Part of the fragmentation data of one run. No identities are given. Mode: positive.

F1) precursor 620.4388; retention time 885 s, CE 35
strong (>30%): 620.4412 603.4114 277.2163 133.0858 89.0595
medium (5-30%): 266.1519 239.1489 233.1909 227.2005 177.1119 165.8532 121.0650 87.0439 80.9478

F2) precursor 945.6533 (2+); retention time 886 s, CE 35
strong (>30%): 173.4596
medium (5-30%): 1311.5342 1157.6470 859.7535 766.7067 726.4094 636.7747 454.4524 401.5254 395.5798 199.6359 190.1290 177.1122
weak (<5%): 188.3263

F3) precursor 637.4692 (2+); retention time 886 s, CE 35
strong (>30%): 173.4657 173.4561
medium (5-30%): 639.6630 604.5417 571.7208 486.1960 484.7981 451.3030 344.1796 325.3333 314.8398 300.0616 299.0622 298.2953 275.3910 234.3448 166.6272 133.0860

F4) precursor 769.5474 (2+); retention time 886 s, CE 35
strong (>30%): 177.1121 173.4577 133.0858
medium (5-30%): 1358.1461 1345.9498 769.5452 761.5296 761.0333 355.7945 353.2187 342.7040 326.2021 288.0428 271.9151 239.1489 221.1387 173.4672 143.9975

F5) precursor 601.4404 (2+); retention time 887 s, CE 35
strong (>30%): 173.4618 133.0859
medium (5-30%): 1017.5478 700.2607 539.6848 508.1339 456.2883 417.2584 219.9549 206.3024 205.2928 202.6074 180.3460 177.1124 175.0479 164.4209 134.0892 114.4416

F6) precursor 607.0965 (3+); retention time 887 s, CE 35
strong (>30%): 608.6125 173.4630 147.3622 147.3512
medium (5-30%): 1476.0038 1414.1012 1373.4037 1366.4098 779.9523 685.4284 339.6064 258.1193 191.7737 182.5553 177.1121 147.3810 147.3721 147.3423

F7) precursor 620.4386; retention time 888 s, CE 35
strong (>30%): 620.4404 603.4116 277.2170 233.1902 133.0858 89.0596
medium (5-30%): 429.8344 332.7521 237.8811 227.2009 188.9227 153.9438 121.0652

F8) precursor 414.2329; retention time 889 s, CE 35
strong (>30%): 414.2320
medium (5-30%): 271.1547 250.9783 243.9945 239.1021 121.0649 108.0416 106.0653

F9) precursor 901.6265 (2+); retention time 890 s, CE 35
strong (>30%): 603.5349
medium (5-30%): 605.5503 601.5194
weak (<5%): 173.4571

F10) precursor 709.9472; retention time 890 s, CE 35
strong (>30%): 664.4632 608.4001 552.3368 496.2742 495.2717 440.2114 439.2086 383.1444 89.0602
medium (5-30%): 699.1855 559.5634 551.3332 384.1471 328.0833 327.0793 326.0972 177.1138 133.0868

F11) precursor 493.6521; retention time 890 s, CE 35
strong (>30%): 475.2673 411.5032 349.0658 344.0077 222.1497 105.1257 89.0598

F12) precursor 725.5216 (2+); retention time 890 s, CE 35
strong (>30%): 173.4606 133.0858
medium (5-30%): 1126.8196 599.5492 503.5586 465.1985 386.3717 342.3478 341.3427 329.3364 265.1631 244.7191 221.1385 199.1261 184.7491 178.1155 177.1123 134.0893

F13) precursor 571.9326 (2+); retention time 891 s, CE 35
strong (>30%): 373.2342 177.1121 173.4588 147.3642 147.3534 133.0859
medium (5-30%): 1082.5942 997.1281 988.6933 555.4370 371.2284 350.7977 314.6669 300.2624 296.1764 147.3740 147.3448 134.0891

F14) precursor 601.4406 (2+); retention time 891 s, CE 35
strong (>30%): 173.4612 133.0858
medium (5-30%): 1035.2894 760.0157 704.2703 613.5826 586.4565 452.1891 417.2609 416.2596 228.1569 216.5121 210.6934 201.6073 177.1122 175.4231 134.4153 134.0889

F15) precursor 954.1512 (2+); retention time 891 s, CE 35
strong (>30%): 173.4601
medium (5-30%): 1505.2017 1308.7803 1276.3098 1092.8069 728.6695 496.0616 204.2658 203.2116 184.9345 158.4435

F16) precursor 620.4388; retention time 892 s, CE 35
strong (>30%): 620.4423 603.4103 277.2172 133.0858 89.0596
medium (5-30%): 574.3413 491.2838 417.9965 360.1598 227.2001 219.0732 209.1163 165.0907 141.0525 139.8883 121.0651

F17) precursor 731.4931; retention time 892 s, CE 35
strong (>30%): 731.4969 598.7076 586.3923 569.7022 513.2135 177.0475 119.1540 98.9815 89.8740 89.0602

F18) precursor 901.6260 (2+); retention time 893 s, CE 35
strong (>30%): 603.5345 173.4585
medium (5-30%): 605.5475 602.5226 601.5192 173.4677
weak (<5%): 604.5399

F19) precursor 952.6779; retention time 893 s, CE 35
strong (>30%): 335.9701 299.9181 224.0656 196.0698 106.0911 98.9841

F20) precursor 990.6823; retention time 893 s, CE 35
strong (>30%): 787.1413 755.5891 636.6628 394.6982 319.8886 231.9084 231.0791 164.8883 164.1038 133.0862 109.0320

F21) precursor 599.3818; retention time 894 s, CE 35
strong (>30%): 498.3406 495.8794 313.0612 313.0375 304.9797 201.9747 133.0860 89.0597

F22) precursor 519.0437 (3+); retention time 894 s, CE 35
strong (>30%): 173.4607 133.0858
medium (5-30%): 1402.4497 1068.0472 810.4316 656.5581 655.8784 584.0040 503.3062 377.9696 289.0716 254.1830 245.3715 221.1388 177.1121 173.3643 167.9441
weak (<5%): 151.7149

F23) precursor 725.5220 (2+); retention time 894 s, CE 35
strong (>30%): 173.4646 173.4552 133.0858
medium (5-30%): 1170.8441 1126.8378 840.0721 711.1472 616.6681 413.8964 393.6930 392.7156 306.5451 229.6511 221.1392 210.2125 178.1160 177.1125 134.0891

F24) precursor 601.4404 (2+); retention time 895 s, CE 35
strong (>30%): 173.4579
medium (5-30%): 1011.0436 1009.5284 999.6680 460.2808 417.2614 406.4583 384.7186 302.0403 206.3929 204.9904 203.6243 201.0543 173.4669 138.2795 137.3448 133.0858 112.7475

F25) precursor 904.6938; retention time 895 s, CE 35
strong (>30%): 904.6911 887.6695 605.5486 604.5400 603.5364 177.1122 133.0857
medium (5-30%): 803.8238 792.5048 785.1282 447.2226 254.1329 152.0677 143.1491 98.1187

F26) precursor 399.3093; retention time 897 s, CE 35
strong (>30%): 399.3087
medium (5-30%): 296.2950 275.9734 165.9436 129.0545 111.0441 83.0283

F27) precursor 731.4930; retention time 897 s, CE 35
strong (>30%): 491.5097 420.3100 242.7231 176.1242 133.0867 123.1300 89.0602

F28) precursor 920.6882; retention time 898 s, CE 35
strong (>30%): 878.9906 837.0046 602.9439 230.2025 162.9633 117.9966 109.8777

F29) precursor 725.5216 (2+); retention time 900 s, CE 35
strong (>30%): 177.1123 173.4620 133.0859
medium (5-30%): 1359.6892 1301.9364 1214.8823 1169.8505 903.2192 707.4296 342.3460 341.3411 317.8643 310.6485 276.8066 230.1533 221.9047 221.1384 131.0706

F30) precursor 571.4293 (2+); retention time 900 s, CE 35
strong (>30%): 573.3643 173.4614 133.0859
medium (5-30%): 959.5632 956.6393 747.4874 584.0022 555.4386 435.3246 401.1291 394.6856 373.2343 372.2339 371.2296 240.2540 178.1157 177.1123 139.3915

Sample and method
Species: Homo sapiens
Instrument: Obitrap ID-X Tribrid
This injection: method: reversed-phase C18, positive ESI, lipidomics; material: tibial bone; decomposition stage: Fresh; clinical group: deceased body donor; time: 2-10 days (fresh, pre-placement)
Data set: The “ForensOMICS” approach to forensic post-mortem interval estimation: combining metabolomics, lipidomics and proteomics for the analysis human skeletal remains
